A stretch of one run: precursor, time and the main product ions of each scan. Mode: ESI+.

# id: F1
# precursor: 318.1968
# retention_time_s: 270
m/z (Th) & height \\
80.0558 & 483 \\
89.0613 & 1000 \\
102.0692 & 130 \\
124.0811 & 277 \\
133.0869 & 552 \\
155.0994 & 116 \\
164.1029 & 176 \\
168.1044 & 97 \\
177.1132 & 351 \\
213.0831 & 91 \\
249.0395 & 89 \\
253.9707 & 93 \\
283.1735 & 93 \\
301.0465 & 97 \\

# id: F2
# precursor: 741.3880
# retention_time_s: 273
m/z (Th) & height \\
87.0463 & 10 \\
89.0627 & 35 \\
133.0856 & 49 \\
177.1202 & 9 \\
275.0151 & 10 \\
283.1880 & 7 \\
440.8340 & 8 \\
440.8796 & 8 \\
479.0569 & 10 \\
529.3171 & 8 \\
679.4133 & 58 \\
680.4168 & 19 \\
721.4091 & 12 \\
741.3886 & 1000 \\

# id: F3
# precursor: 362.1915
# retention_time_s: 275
m/z (Th) & height \\
87.0448 & 15 \\
89.0617 & 37 \\
90.0638 & 16 \\
133.0874 & 22 \\
144.0803 & 20 \\
175.0990 & 9 \\
177.1148 & 14 \\
188.1024 & 24 \\
277.0999 & 11 \\
351.7078 & 9 \\
359.6851 & 33 \\
360.1870 & 41 \\
360.6866 & 20 \\
362.1911 & 1000 \\

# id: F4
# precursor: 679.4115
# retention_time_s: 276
m/z (Th) & height \\
87.0434 & 122 \\
89.0616 & 1000 \\
133.0859 & 726 \\
134.0901 & 136 \\
175.0960 & 107 \\
177.1131 & 454 \\
202.1180 & 93 \\
221.1428 & 237 \\
223.1586 & 93 \\
409.4970 & 97 \\
425.9141 & 95 \\
575.4747 & 113 \\
578.7019 & 113 \\
679.4084 & 639 \\

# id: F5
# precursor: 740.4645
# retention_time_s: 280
m/z (Th) & height \\
87.0454 & 95 \\
89.0604 & 325 \\
133.0875 & 287 \\
177.1144 & 170 \\
221.1430 & 57 \\
265.1614 & 59 \\
309.1905 & 32 \\
441.2704 & 25 \\
485.2860 & 36 \\
591.3559 & 30 \\
723.4391 & 533 \\
724.4424 & 230 \\
725.4333 & 32 \\
740.4626 & 1000 \\

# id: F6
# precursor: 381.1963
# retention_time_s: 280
m/z (Th) & height \\
87.0455 & 46 \\
89.0615 & 360 \\
133.0874 & 128 \\
144.0790 & 59 \\
177.1135 & 83 \\
188.1038 & 91 \\
196.0853 & 59 \\
207.0548 & 46 \\
210.1169 & 94 \\
254.1367 & 62 \\
359.1832 & 71 \\
373.2124 & 70 \\
379.1795 & 76 \\
381.1965 & 1000 \\

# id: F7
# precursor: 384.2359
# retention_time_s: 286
m/z (Th) & height \\
80.0541 & 106 \\
87.0435 & 112 \\
89.0608 & 1000 \\
102.0699 & 120 \\
124.0825 & 250 \\
133.0875 & 600 \\
134.0880 & 54 \\
155.1007 & 214 \\
164.1051 & 93 \\
177.1131 & 620 \\
199.1221 & 157 \\
205.1356 & 94 \\
219.1224 & 74 \\
221.1386 & 58 \\

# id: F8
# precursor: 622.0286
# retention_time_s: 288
m/z (Th) & height \\
212.9148 & 32 \\
227.9263 & 40 \\
233.0705 & 29 \\
243.9392 & 33 \\
245.9365 & 33 \\
248.9119 & 29 \\
290.9258 & 31 \\
393.9724 & 45 \\
413.9724 & 33 \\
475.9911 & 28 \\
477.9925 & 52 \\
540.0062 & 102 \\
597.2955 & 28 \\
622.0298 & 1000 \\

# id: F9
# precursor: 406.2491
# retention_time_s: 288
m/z (Th) & height \\
80.0559 & 149 \\
87.0457 & 68 \\
89.0609 & 1000 \\
90.0654 & 52 \\
102.0687 & 157 \\
124.0817 & 219 \\
133.0871 & 964 \\
134.0915 & 48 \\
146.0940 & 153 \\
155.1008 & 318 \\
164.1056 & 63 \\
177.1135 & 629 \\
199.1264 & 152 \\
221.1395 & 130 \\

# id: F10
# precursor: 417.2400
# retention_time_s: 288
m/z (Th) & height \\
89.0610 & 1000 \\
90.0638 & 71 \\
102.0677 & 71 \\
133.0870 & 873 \\
134.0910 & 89 \\
144.0783 & 377 \\
155.1008 & 156 \\
166.0905 & 496 \\
177.1136 & 463 \\
188.1040 & 382 \\
199.1253 & 109 \\
210.1189 & 126 \\
221.1391 & 209 \\
406.2521 & 78 \\

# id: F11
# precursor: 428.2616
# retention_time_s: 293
m/z (Th) & height \\
80.0549 & 176 \\
87.0459 & 115 \\
89.0611 & 898 \\
90.0631 & 63 \\
102.0687 & 149 \\
111.0739 & 60 \\
124.0801 & 144 \\
133.0867 & 1000 \\
146.0948 & 98 \\
155.1002 & 267 \\
164.1042 & 76 \\
177.1130 & 530 \\
199.1263 & 164 \\
221.1392 & 137 \\

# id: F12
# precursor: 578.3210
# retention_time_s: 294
m/z (Th) & height \\
87.0454 & 308 \\
89.0612 & 1000 \\
133.0862 & 994 \\
177.1123 & 506 \\
199.0988 & 197 \\
217.1053 & 214 \\
243.1224 & 250 \\
261.1349 & 282 \\
305.1590 & 185 \\
349.1841 & 355 \\
393.2077 & 349 \\
437.2357 & 466 \\
481.2622 & 189 \\
578.3137 & 213 \\

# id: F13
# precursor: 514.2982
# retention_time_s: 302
m/z (Th) & height \\
87.0457 & 261 \\
89.0606 & 832 \\
111.0456 & 149 \\
122.0664 & 133 \\
126.0230 & 385 \\
133.0875 & 867 \\
177.1134 & 414 \\
227.1814 & 149 \\
307.1690 & 144 \\
319.2444 & 198 \\
337.2512 & 208 \\
462.2668 & 1000 \\
463.2719 & 355 \\
480.2806 & 433 \\

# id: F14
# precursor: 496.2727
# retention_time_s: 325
m/z (Th) & height \\
126.0228 & 803 \\
159.1187 & 47 \\
208.0656 & 70 \\
317.2281 & 62 \\
335.2372 & 189 \\
353.2486 & 186 \\
354.2486 & 50 \\
371.2576 & 92 \\
460.2525 & 296 \\
461.2550 & 84 \\
478.2622 & 556 \\
479.2660 & 143 \\
480.2716 & 62 \\
496.2727 & 1000 \\

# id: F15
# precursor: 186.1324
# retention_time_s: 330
m/z (Th) & height \\
75.0266 & 225 \\
99.0648 & 60 \\
117.9794 & 79 \\
123.0844 & 65 \\
127.0934 & 129 \\
128.0503 & 78 \\
136.9387 & 57 \\
144.9818 & 57 \\
145.1040 & 235 \\
156.0295 & 62 \\
163.1162 & 1000 \\
168.9781 & 66 \\
181.1249 & 371 \\
186.1308 & 219 \\

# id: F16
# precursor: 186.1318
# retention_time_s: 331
m/z (Th) & height \\
76.0269 & 109 \\
99.0629 & 116 \\
118.9401 & 85 \\
127.0937 & 342 \\
137.0572 & 68 \\
144.9956 & 62 \\
145.1036 & 215 \\
163.0827 & 59 \\
163.1163 & 1000 \\
164.0604 & 158 \\
165.1211 & 75 \\
181.1279 & 158 \\
182.1340 & 88 \\
186.1322 & 220 \\

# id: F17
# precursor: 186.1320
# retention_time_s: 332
m/z (Th) & height \\
75.0283 & 197 \\
89.0434 & 66 \\
99.0629 & 63 \\
111.0213 & 46 \\
115.0636 & 55 \\
119.0468 & 44 \\
127.0954 & 256 \\
145.1045 & 444 \\
161.9690 & 64 \\
163.1154 & 1000 \\
164.1247 & 45 \\
181.1281 & 136 \\
181.9512 & 52 \\
186.1298 & 98 \\

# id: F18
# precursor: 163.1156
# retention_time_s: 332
m/z (Th) & height \\
85.1034 & 159 \\
96.0064 & 213 \\
101.0371 & 169 \\
107.0183 & 169 \\
116.9673 & 256 \\
127.0301 & 184 \\
137.0572 & 604 \\
144.9989 & 164 \\
145.0725 & 280 \\
147.0605 & 184 \\
149.0643 & 1000 \\
151.0566 & 184 \\
156.9932 & 193 \\
163.1184 & 169 \\

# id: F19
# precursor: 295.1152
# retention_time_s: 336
m/z (Th) & height \\
119.0034 & 171 \\
123.0486 & 222 \\
173.0945 & 167 \\
176.8732 & 175 \\
187.0945 & 226 \\
189.0898 & 187 \\
203.0404 & 250 \\
227.1792 & 167 \\
239.0636 & 302 \\
242.0831 & 163 \\
258.9826 & 246 \\
275.1621 & 306 \\
278.0958 & 175 \\
295.1166 & 1000 \\

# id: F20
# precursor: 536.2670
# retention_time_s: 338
m/z (Th) & height \\
89.0603 & 1000 \\
126.0226 & 338 \\
133.0862 & 344 \\
148.0039 & 454 \\
337.2548 & 468 \\
411.2526 & 235 \\
413.2640 & 260 \\
462.2613 & 282 \\
480.2793 & 352 \\
502.2302 & 848 \\
503.2339 & 335 \\
518.2490 & 354 \\
520.2381 & 812 \\
536.2725 & 247 \\

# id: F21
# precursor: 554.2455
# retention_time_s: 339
m/z (Th) & height \\
89.0608 & 25 \\
248.0264 & 20 \\
406.1365 & 23 \\
446.1683 & 18 \\
482.2016 & 19 \\
500.2131 & 227 \\
501.2163 & 64 \\
502.2180 & 29 \\
518.2243 & 139 \\
519.2264 & 48 \\
536.2354 & 153 \\
537.2344 & 46 \\
538.2332 & 23 \\
554.2458 & 1000 \\

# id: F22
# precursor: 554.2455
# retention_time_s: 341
m/z (Th) & height \\
89.0612 & 11 \\
133.0856 & 13 \\
204.9720 & 14 \\
248.0277 & 18 \\
482.2036 & 17 \\
500.2137 & 194 \\
501.2178 & 48 \\
502.2173 & 25 \\
518.2244 & 96 \\
519.2232 & 41 \\
536.2338 & 158 \\
537.2384 & 27 \\
538.2356 & 23 \\
554.2457 & 1000 \\

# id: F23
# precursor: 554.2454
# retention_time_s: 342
m/z (Th) & height \\
89.0591 & 9 \\
133.0856 & 12 \\
163.9710 & 10 \\
246.0136 & 12 \\
264.0226 & 10 \\
500.2127 & 196 \\
501.2168 & 85 \\
502.2136 & 20 \\
518.2254 & 120 \\
519.2263 & 46 \\
536.2354 & 177 \\
537.2396 & 42 \\
538.2367 & 16 \\
554.2454 & 1000 \\

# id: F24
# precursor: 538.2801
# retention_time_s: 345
m/z (Th) & height \\
148.0046 & 423 \\
395.2561 & 262 \\
413.2685 & 178 \\
462.2661 & 260 \\
463.2783 & 110 \\
464.2630 & 93 \\
484.2467 & 314 \\
500.2143 & 187 \\
502.2617 & 171 \\
518.2248 & 116 \\
520.2678 & 227 \\
521.2748 & 145 \\
536.2394 & 236 \\
538.2800 & 1000 \\

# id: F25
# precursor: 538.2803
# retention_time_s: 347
m/z (Th) & height \\
89.0609 & 263 \\
148.0051 & 556 \\
395.2552 & 133 \\
413.2610 & 201 \\
462.2675 & 216 \\
484.2472 & 161 \\
498.4990 & 223 \\
500.2146 & 111 \\
502.2603 & 168 \\
507.4935 & 175 \\
520.2682 & 387 \\
536.2329 & 105 \\
536.2660 & 96 \\
538.2789 & 1000 \\

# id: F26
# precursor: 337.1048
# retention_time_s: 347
m/z (Th) & height \\
115.0572 & 87 \\
131.0018 & 273 \\
138.0527 & 194 \\
145.0164 & 91 \\
188.0319 & 178 \\
208.1074 & 91 \\
239.9792 & 128 \\
275.0610 & 120 \\
275.1068 & 107 \\
277.0698 & 99 \\
285.0766 & 124 \\
295.1960 & 103 \\
319.1520 & 124 \\
337.1014 & 1000 \\

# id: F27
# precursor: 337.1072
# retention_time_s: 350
m/z (Th) & height \\
97.0296 & 243 \\
123.0415 & 184 \\
149.0612 & 180 \\
157.0089 & 223 \\
179.0386 & 233 \\
187.1502 & 214 \\
201.9987 & 214 \\
220.0057 & 184 \\
221.1457 & 180 \\
249.0449 & 233 \\
257.1063 & 248 \\
265.1875 & 209 \\
321.2489 & 228 \\
337.1094 & 1000 \\

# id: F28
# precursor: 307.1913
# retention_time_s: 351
m/z (Th) & height \\
81.0711 & 77 \\
98.9781 & 102 \\
151.0109 & 123 \\
151.0759 & 1000 \\
152.0793 & 193 \\
196.9834 & 74 \\
239.8718 & 84 \\
249.0639 & 76 \\
265.1487 & 90 \\
271.1619 & 141 \\
272.1447 & 90 \\
279.1248 & 121 \\
287.1782 & 90 \\
289.1904 & 151 \\

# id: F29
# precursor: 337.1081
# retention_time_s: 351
m/z (Th) & height \\
121.0660 & 95 \\
123.0434 & 91 \\
163.1517 & 75 \\
165.0801 & 104 \\
191.1750 & 82 \\
199.0861 & 80 \\
202.9957 & 91 \\
216.0609 & 133 \\
241.9569 & 77 \\
250.0237 & 80 \\
253.1035 & 97 \\
259.1281 & 80 \\
262.1873 & 113 \\
337.1084 & 1000 \\

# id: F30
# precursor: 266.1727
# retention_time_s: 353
m/z (Th) & height \\
80.9500 & 58 \\
94.0752 & 89 \\
95.0907 & 137 \\
97.0639 & 69 \\
149.0151 & 73 \\
151.1117 & 71 \\
189.0556 & 75 \\
193.0069 & 103 \\
207.2030 & 85 \\
210.0826 & 97 \\
213.9814 & 67 \\
220.0413 & 115 \\
234.1288 & 79 \\
266.1724 & 1000 \\

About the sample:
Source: Mus musculus
Mass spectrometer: maXis 4G
Preparation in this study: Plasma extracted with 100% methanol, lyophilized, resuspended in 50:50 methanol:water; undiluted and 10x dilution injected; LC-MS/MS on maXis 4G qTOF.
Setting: specific-pathogen-free
Dose: undiluted
Extract: methanol
Material: portal vein blood plasma
Data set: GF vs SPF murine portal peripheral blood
